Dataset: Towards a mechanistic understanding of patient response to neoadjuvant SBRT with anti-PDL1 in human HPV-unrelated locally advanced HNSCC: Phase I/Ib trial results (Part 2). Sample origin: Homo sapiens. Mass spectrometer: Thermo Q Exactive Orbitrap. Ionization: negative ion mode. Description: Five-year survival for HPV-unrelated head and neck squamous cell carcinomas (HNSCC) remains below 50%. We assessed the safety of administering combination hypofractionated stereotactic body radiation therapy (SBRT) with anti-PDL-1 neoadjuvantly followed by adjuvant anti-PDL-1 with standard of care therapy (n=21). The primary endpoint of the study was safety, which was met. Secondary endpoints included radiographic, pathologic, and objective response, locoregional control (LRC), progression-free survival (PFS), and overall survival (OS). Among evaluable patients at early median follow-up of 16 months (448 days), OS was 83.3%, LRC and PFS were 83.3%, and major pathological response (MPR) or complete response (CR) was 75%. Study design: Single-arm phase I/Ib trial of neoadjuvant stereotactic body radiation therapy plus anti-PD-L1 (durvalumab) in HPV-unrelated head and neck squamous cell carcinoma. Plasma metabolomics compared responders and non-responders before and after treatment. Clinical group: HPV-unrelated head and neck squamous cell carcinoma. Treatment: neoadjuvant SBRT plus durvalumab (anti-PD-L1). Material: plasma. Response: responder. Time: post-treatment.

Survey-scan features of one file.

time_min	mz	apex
0.72	388.922	5.2e4
0.72	227.101	5.1e4
0.72	567.006	4.8e4
0.72	851.013	4.8e4
0.72	634.931	4.7e4
0.72	322.932	4.7e4
0.72	552.928	4.6e4
0.72	418.951	4.6e4
0.72	293.049	4.3e4
0.72	756.953	4.3e4
0.72	784.984	4.2e4
0.72	794.952	4.0e4
0.72	838.956	3.9e4
0.72	150.066	3.9e4
0.72	730.950	3.8e4
0.72	202.949	3.7e4
0.72	500.953	3.6e4
0.72	548.978	3.6e4
0.72	890.969	3.4e4
0.72	525.005	3.4e4
0.72	716.934	3.2e4
0.72	539.021	3.1e4
0.72	918.999	3.1e4
0.72	563.960	3.0e4
0.72	186.956	2.9e4
0.72	350.945	2.8e4
0.72	173.103	2.7e4
0.72	295.089	2.6e4
0.72	349.060	2.4e4
0.73	620.978	1.2e5
0.73	822.982	6.5e4
0.73	443.003	3.8e4
0.73	740.979	1.3e5
0.73	688.965	8.9e4
0.73	674.950	7.7e4
0.73	742.937	3.2e4
0.73	852.969	2.9e4
0.73	824.941	2.8e4
0.73	876.952	2.6e4
0.74	645.963	3.4e4
0.75	578.931	7.4e4
0.75	712.948	6.7e4
0.75	710.968	3.1e4
0.75	141.091	1.6e4
0.76	562.957	1.9e5
0.76	548.941	1.3e5
0.76	630.945	1.2e5
0.76	346.937	7.4e4
0.76	428.940	7.2e4
0.76	616.929	6.9e4
0.76	496.928	6.1e4
0.76	414.925	4.7e4
0.76	413.970	4.5e4
0.76	628.965	4.4e4
0.76	564.915	4.4e4
0.76	698.933	3.9e4
0.76	482.912	3.9e4
0.76	682.937	3.7e4
0.76	495.006	3.5e4
0.76	750.925	3.4e4
0.76	780.935	3.0e4
0.76	764.939	2.8e4
0.76	366.994	2.7e4
0.76	520.909	2.4e4
0.76	778.956	2.2e4
0.76	224.999	2.0e4
0.76	642.981	1.7e4
0.76	466.938	1.5e5
0.76	199.069	7.8e4
0.76	534.925	7.1e4
0.76	278.950	6.7e4
0.76	614.949	5.3e4
0.76	668.922	4.2e4
0.76	736.909	3.6e4
0.76	332.922	3.4e4
0.76	308.916	3.2e4
0.76	602.913	3.1e4
0.76	456.910	3.1e4
0.76	646.918	3.1e4
0.76	240.928	3.0e4
0.76	560.978	2.8e4
0.76	210.962	2.6e4
0.76	172.940	2.5e4
0.76	390.919	2.5e4
0.76	281.992	2.4e4
0.76	818.911	2.1e4
0.76	336.930	1.9e4
0.76	221.121	1.7e4
0.77	384.972	2.0e5
0.77	450.943	1.4e5
0.77	384.935	1.3e5
0.77	518.930	1.2e5
0.77	345.015	1.1e5
0.77	128.958	1.1e5
0.77	238.931	1.1e5
0.77	413.003	1.1e5
0.77	466.976	9.5e4
0.77	452.960	9.5e4
0.77	306.919	8.9e4
0.77	532.946	8.5e4
0.77	480.991	8.3e4
0.77	464.959	8.2e4
0.77	396.971	7.8e4
0.77	85.039	7.5e4
0.77	586.918	7.4e4
0.77	170.943	6.5e4
0.77	572.903	6.4e4
0.77	600.934	6.4e4
0.77	546.962	6.4e4
0.77	348.976	6.2e4
0.77	452.923	5.2e4
0.77	264.934	4.6e4
0.77	478.974	4.6e4
0.77	654.906	4.4e4
0.77	722.892	3.7e4
0.77	284.990	3.7e4
0.77	534.963	3.6e4
0.77	346.974	3.6e4
0.77	414.961	3.6e4
0.77	696.953	3.5e4
0.77	640.890	3.5e4
0.77	427.018	3.3e4
0.77	109.985	3.0e4
0.77	548.920	3.0e4
0.77	506.932	2.8e4
0.77	520.948	2.7e4
0.77	804.896	2.6e4
0.77	374.906	2.3e4
0.77	468.933	2.3e4
0.77	602.891	2.2e4
0.77	410.987	2.2e4
0.77	332.958	4.5e4
0.77	466.917	2.8e4
0.77	534.904	2.6e4
0.78	370.957	2.0e5
0.78	248.997	1.8e5
0.78	382.956	1.2e5
0.78	356.940	1.2e5
0.78	87.044	1.1e5
0.78	504.915	9.9e4
0.78	438.944	8.3e4
0.78	353.083	4.3e4
0.78	318.943	4.2e4
0.78	386.931	3.7e4
0.78	558.923	3.5e4
0.78	216.031	2.7e4
0.78	322.914	2.1e4
0.78	224.952	1.6e4
0.79	368.940	1.9e5
0.79	285.095	1.8e5
0.79	436.928	1.5e5
0.79	422.912	1.3e5
0.79	314.969	1.1e5
0.79	167.031	1.1e5
0.79	276.908	9.4e4
0.79	246.981	9.2e4
0.79	462.905	7.6e4
0.79	476.920	6.9e4
0.79	339.067	6.5e4
0.79	344.896	6.4e4
0.79	278.924	6.2e4
0.79	490.900	6.2e4
0.79	254.926	5.2e4
0.79	304.927	4.9e4
0.79	424.928	4.8e4
0.79	544.908	4.6e4
0.79	235.020	4.6e4
0.79	293.062	4.5e4
0.79	142.995	4.4e4
0.79	528.876	4.3e4
0.79	210.936	4.3e4
0.79	384.915	4.0e4
0.79	490.936	4.0e4
0.79	370.899	3.9e4
0.79	412.883	3.8e4
0.79	596.863	3.8e4
0.79	530.891	3.8e4
0.79	438.886	3.7e4
0.79	261.051	3.7e4
0.79	360.928	3.6e4
0.79	358.912	3.6e4
0.79	452.902	3.5e4
0.79	610.879	3.5e4
0.79	361.049	3.4e4
0.79	542.892	3.3e4
0.79	328.984	3.2e4
0.79	422.949	3.2e4
0.79	494.886	3.0e4
0.79	294.939	2.7e4
0.79	426.899	2.6e4
0.79	480.871	2.6e4
0.79	506.873	2.5e4
0.79	346.912	2.3e4
0.79	236.939	2.2e4
0.79	460.927	1.8e4
0.79	394.917	1.0e5
0.79	115.919	9.1e4
0.79	354.961	3.8e4
0.79	568.869	1.9e4
0.80	326.930	2.0e5
0.80	392.902	9.5e4
0.80	128.979	8.7e4
0.80	164.956	7.9e4
0.80	408.933	7.4e4
0.80	302.911	6.8e4
0.80	432.894	5.4e4
0.80	460.889	5.2e4
0.80	210.917	4.8e4
0.80	142.948	4.8e4
0.80	225.074	4.1e4
0.80	316.901	4.0e4
0.80	248.940	3.9e4
0.80	290.924	3.9e4
0.80	316.927	3.6e4
0.80	500.882	3.3e4
0.80	382.873	3.1e4
0.80	514.898	2.9e4
0.80	146.982	2.5e4
0.80	168.951	2.4e4
0.80	182.967	1.7e4
0.80	144.945	1.5e4
0.81	324.914	1.9e5
0.81	272.958	1.8e5
0.81	296.919	1.6e5
0.81	208.920	1.5e5
0.81	230.947	1.4e5
0.81	340.946	1.4e5
0.81	234.923	1.2e5
0.81	248.913	9.9e4
0.81	364.906	9.2e4
0.81	92.927	9.0e4
0.81	206.928	8.8e4
0.81	362.891	8.1e4
0.81	274.916	7.5e4
0.81	338.930	7.1e4
0.81	144.974	6.2e4
0.81	272.901	6.1e4
0.81	406.917	6.0e4
0.81	118.950	5.5e4
0.81	94.924	5.4e4
0.81	340.888	4.6e4
0.81	176.975	4.5e4
0.81	430.878	4.4e4
0.81	314.885	4.2e4
0.81	312.893	4.1e4
0.81	342.963	4.0e4
0.81	160.934	3.9e4
0.81	342.904	3.8e4
0.81	230.986	3.6e4
0.81	402.884	3.6e4
0.81	262.929	3.6e4
0.81	378.922	3.4e4
0.81	498.866	3.3e4
0.81	380.940	3.2e4
0.81	408.875	3.1e4
0.81	314.927	3.1e4
0.81	354.878	3.0e4
0.81	446.911	3.0e4
0.81	356.921	2.8e4
0.81	250.910	2.6e4
0.81	176.983	2.6e4
0.81	296.963	2.5e4
0.81	129.018	2.5e4
0.81	468.855	2.3e4
0.81	280.921	2.3e4
0.81	226.931	2.2e4
0.81	330.917	2.2e4
0.81	156.964	2.2e4
0.81	247.056	2.1e4
0.81	380.881	2.0e4
0.81	378.864	2.0e4
0.81	224.895	2.0e4
0.81	88.976	2.0e4
0.81	352.945	2.0e4
0.81	552.876	1.9e4
0.81	398.905	1.9e4
0.81	240.881	1.9e4
0.81	356.979	1.8e4
0.81	331.039	1.7e4
0.81	318.897	1.6e4
0.81	114.979	1.5e4
0.81	482.869	1.4e4
0.82	352.862	5.2e4
0.83	204.970	2.2e5
0.83	294.903	1.2e5
0.83	268.924	1.1e5
0.83	334.896	1.0e5
0.83	274.976	1.0e5
0.83	244.905	8.8e4
0.83	270.942	8.8e4
0.83	286.890	8.0e4
0.83	400.868	7.5e4
0.83	246.898	7.5e4
0.83	220.918	7.4e4
0.83	310.935	6.0e4
0.83	222.936	5.8e4
0.83	182.922	5.6e4
0.83	168.972	5.4e4
0.83	310.877	4.9e4
0.83	244.963	4.1e4
0.83	198.892	3.4e4
0.83	376.907	3.3e4
0.83	350.870	3.2e4
0.83	132.922	3.1e4
0.83	196.899	2.6e4
0.83	416.842	2.5e4
0.83	302.864	2.4e4
0.83	124.982	2.4e4
0.83	202.953	2.2e4
0.83	328.901	2.1e4
0.83	392.855	2.0e4
0.83	458.827	1.9e4
0.83	416.899	1.7e4
0.83	394.850	1.7e4
0.83	244.874	1.3e4
0.83	156.954	1.1e4
0.83	264.908	1.1e4
0.84	100.984	2.2e5
0.84	180.925	2.2e5
0.84	122.966	1.3e5
0.84	150.961	8.9e4
0.84	74.960	8.0e4
0.84	166.956	7.0e4
0.84	204.913	7.0e4
0.84	164.977	6.4e4
0.84	270.960	5.8e4
0.84	178.933	5.7e4
0.84	292.944	4.3e4
0.84	158.943	3.6e4
0.84	134.972	3.5e4
0.84	248.978	3.4e4
0.84	222.915	3.3e4
0.84	76.957	3.1e4
0.84	262.872	3.0e4
0.84	115.000	3.0e4
0.84	248.895	3.0e4
0.84	288.887	2.9e4
0.84	220.944	2.9e4
0.84	272.922	2.7e4
0.84	224.915	2.4e4
0.84	238.884	2.4e4
0.84	138.998	2.3e4
0.84	116.958	2.3e4
0.84	166.935	2.3e4
0.84	200.889	2.2e4
0.84	200.954	2.0e4
0.84	184.949	2.0e4
0.84	252.925	2.0e4
0.84	206.897	1.9e4
0.84	96.987	1.7e4
0.84	262.907	1.5e4
0.84	140.932	1.5e4
0.84	328.879	1.5e4
0.84	310.978	1.5e4
0.84	138.940	1.4e4
0.84	290.902	1.4e4
0.84	167.043	1.4e4
0.84	266.941	1.3e4
0.84	240.947	1.2e4
0.84	161.099	1.2e4
0.84	168.077	1.1e4
0.85	182.988	4.5e4
0.85	182.930	1.4e4
0.85	184.967	3.0e4
0.85	154.927	2.1e4
0.85	178.902	2.0e4
0.85	194.905	2.0e4
0.85	140.977	1.8e4
0.85	136.961	1.0e4
0.86	188.100	1.1e4
0.87	197.067	1.1e4
0.88	157.012	1.8e5
0.88	99.990	6.6e4
0.88	202.048	6.5e4
0.88	203.018	5.4e4
0.88	66.008	5.3e4
0.88	248.054	4.9e4
0.88	97.003	4.8e4
0.88	197.004	2.9e4
0.88	151.025	2.9e4
0.88	243.062	2.8e4
0.88	192.989	2.6e4
0.88	239.016	2.2e4
0.88	136.027	2.0e4
0.88	236.998	1.9e4
0.88	121.998	1.7e4
0.89	198.074	1.3e5
0.89	90.008	8.4e4
0.89	80.000	5.0e4
0.89	170.079	4.5e4
0.89	212.090	2.8e4
0.89	238.067	2.7e4
0.89	109.003	2.1e4
0.89	107.011	1.7e4
0.89	82.016	1.6e4
0.89	107.995	1.4e4
0.89	333.996	1.2e4
0.89	98.011	1.1e4
0.90	160.892	5.2e4
0.90	289.987	3.4e4
